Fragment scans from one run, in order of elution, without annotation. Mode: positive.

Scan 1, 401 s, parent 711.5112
m/z, Relative intensity
601.512, 12
600.506, 64
599.504, 100
598.496, 11
597.479, 15
576.498, 7
575.507, 14
487.409, 5
338.278, 11
337.277, 26
264.236, 8
263.237, 24
245.228, 7
135.116, 6
133.104, 8
121.100, 6
119.090, 6
112.998, 14
109.101, 7
97.067, 6
95.084, 17
91.050, 6

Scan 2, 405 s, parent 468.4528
m/z, Relative intensity
413.400, 2
412.377, 7
394.366, 3
370.357, 5
369.357, 27
368.348, 100
329.325, 3
328.325, 11
312.296, 17
311.296, 58
166.158, 3
128.103, 5
124.119, 2
123.117, 2
102.091, 8

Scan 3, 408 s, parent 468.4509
m/z, Relative intensity
413.378, 5
369.353, 24
368.351, 100
329.321, 4
328.321, 22
312.300, 9
311.296, 36
226.942, 5
102.087, 7

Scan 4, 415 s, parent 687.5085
m/z, Relative intensity
577.505, 9
576.501, 41
575.502, 100
574.490, 12
573.487, 29
337.275, 7
335.254, 4
314.287, 6
313.272, 21
263.234, 8
261.229, 4
239.237, 13
175.155, 3
169.027, 7
133.101, 7
121.107, 4
119.084, 5
112.999, 25
109.099, 6
107.085, 4
105.067, 7
95.086, 5

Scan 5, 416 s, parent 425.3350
m/z, Relative intensity
423.305, 3
407.312, 7
353.295, 2
352.292, 13
351.289, 41
335.289, 3
334.283, 29
333.278, 100
316.265, 3
315.264, 6
305.282, 5
278.226, 3
277.216, 15
263.200, 3
179.147, 10
149.133, 3
135.119, 3
125.098, 2
123.079, 3
121.104, 4
105.067, 3
95.079, 2

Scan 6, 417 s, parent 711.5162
m/z, Relative intensity
709.471, 8
601.504, 24
600.507, 68
599.503, 100
598.486, 10
597.474, 21
576.513, 10
575.502, 14
453.238, 8
338.278, 9
337.273, 26
319.259, 10
263.238, 28
245.223, 10
169.025, 8
161.137, 7
147.113, 7
133.098, 7
119.083, 12
112.999, 11
109.100, 12
95.084, 16

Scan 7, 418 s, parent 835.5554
m/z, Relative intensity
577.505, 13
576.504, 42
575.501, 100
337.271, 2
314.273, 7
313.275, 11
264.240, 4
263.238, 13
245.227, 2
240.240, 3
239.240, 6
133.102, 2
123.112, 5
109.101, 4
96.087, 2
95.083, 10
93.067, 3

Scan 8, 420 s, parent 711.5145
m/z, Relative intensity
709.462, 7
601.514, 10
600.505, 62
599.498, 100
597.482, 22
576.500, 10
575.496, 18
543.480, 6
338.285, 7
337.277, 34
263.237, 21
245.229, 6
169.028, 6
147.116, 7
134.977, 6
133.098, 6
123.117, 9
112.999, 15
109.104, 6
105.066, 5
95.085, 20
93.068, 7

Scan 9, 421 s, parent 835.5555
m/z, Relative intensity
577.508, 7
576.505, 47
575.501, 100
337.274, 5
313.275, 11
263.238, 7
239.239, 7
133.099, 5
123.114, 3
121.100, 6
119.082, 3
109.103, 6
107.085, 3
95.085, 8
93.067, 5

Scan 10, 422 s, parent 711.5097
m/z, Relative intensity
601.518, 15
600.509, 48
599.503, 100
598.488, 4
597.486, 5
575.500, 14
367.276, 4
339.286, 4
338.282, 6
337.272, 25
263.236, 25
261.224, 5
245.228, 10
187.030, 4
134.980, 7
133.100, 10
121.100, 6
119.085, 6
113.000, 18
109.100, 7
95.083, 11
91.054, 6

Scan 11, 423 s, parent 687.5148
m/z, Relative intensity
577.519, 8
576.504, 39
575.501, 100
574.493, 18
573.489, 26
337.277, 11
317.247, 6
314.274, 7
313.278, 22
264.242, 5
263.240, 6
261.226, 8
245.230, 5
243.211, 6
239.240, 9
169.023, 16
135.121, 6
133.102, 6
121.101, 6
113.000, 12
109.103, 5
95.085, 13

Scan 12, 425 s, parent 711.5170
m/z, Relative intensity
601.510, 14
600.506, 52
599.504, 100
598.487, 8
597.490, 10
576.497, 6
575.505, 10
543.468, 4
453.235, 7
338.278, 9
337.276, 23
306.271, 5
264.238, 8
263.238, 23
245.226, 13
169.026, 13
127.110, 4
112.999, 6
109.101, 6
105.069, 5
95.085, 11
93.070, 6

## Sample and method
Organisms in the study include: Solanum lycopersicum, Capsicum annuum, Solanum umbelliferum
Mass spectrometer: micrOTOF-Q II
Material: yellow leaf
Extract: ethyl acetate:methanol:water 2:2:1
Data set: 3D Nightshades MTQ
Tags: Plant, Metabolomics, Untargeted Metabolomics, GNPS, Nightshade
